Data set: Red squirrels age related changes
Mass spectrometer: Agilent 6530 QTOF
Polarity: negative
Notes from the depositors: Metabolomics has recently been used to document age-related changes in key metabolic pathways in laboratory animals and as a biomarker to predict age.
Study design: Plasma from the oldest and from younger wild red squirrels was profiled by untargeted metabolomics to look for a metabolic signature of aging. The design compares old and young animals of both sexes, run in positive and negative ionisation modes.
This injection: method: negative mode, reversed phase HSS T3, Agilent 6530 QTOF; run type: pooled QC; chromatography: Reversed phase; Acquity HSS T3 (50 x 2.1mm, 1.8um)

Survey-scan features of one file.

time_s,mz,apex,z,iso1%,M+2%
1565,984.567,1.7e3,1,55,-
1565,197.808,1.8e3,-,-,-
1565,861.597,1.5e3,-,-,-
1566,846.617,2.9e3,1,50,-
1566,866.626,1.8e3,1,65,-
1566,851.598,1.4e3,-,-,-
1567,670.600,2.3e3,1,55,-
1567,756.548,5.4e3,1,62,26
1567,660.569,4.0e3,1,46,38
1567,914.594,1.9e3,1,67,-
1567,195.812,1.4e3,-,-,-
1568,207.923,2.8e3,-,-,-
1568,818.627,1.2e3,-,-,-
1568,778.575,4.5e3,1,54,21
1568,164.919,1.6e3,-,-,-
1568,348.947,1.4e3,-,-,-
1569,846.598,2.2e3,-,-,-
1569,842.627,2.7e3,-,-,-
1570,340.203,1.5e3,-,-,-
1571,860.606,1.6e3,-,-,-
1572,754.575,5.8e3,1,48,-
1572,102.934,2.9e3,-,-,-
1572,102.954,2.1e3,-,-,-
1572,780.355,1.3e3,-,-,-
1572,663.522,3.8e3,1,56,-
1572,861.574,1.3e3,-,-,-
1572,200.860,1.2e3,-,-,-
1573,792.611,2.0e3,1,52,22
1573,812.566,1.4e3,-,-,-
1574,289.918,1.8e3,-,-,-
1574,816.608,1.3e3,1,58,-
1575,843.658,2.0e3,-,-,-
1575,884.627,1.4e3,-,-,-
1575,885.577,1.3e3,1,52,-
1575,844.654,1.8e3,1,43,-
1576,728.560,5.8e3,1,46,-
1576,846.622,4.3e3,1,53,32
1576,352.917,1.7e3,-,-,-
1576,796.553,1.7e3,1,51,-
1576,303.899,1.6e3,-,-,-
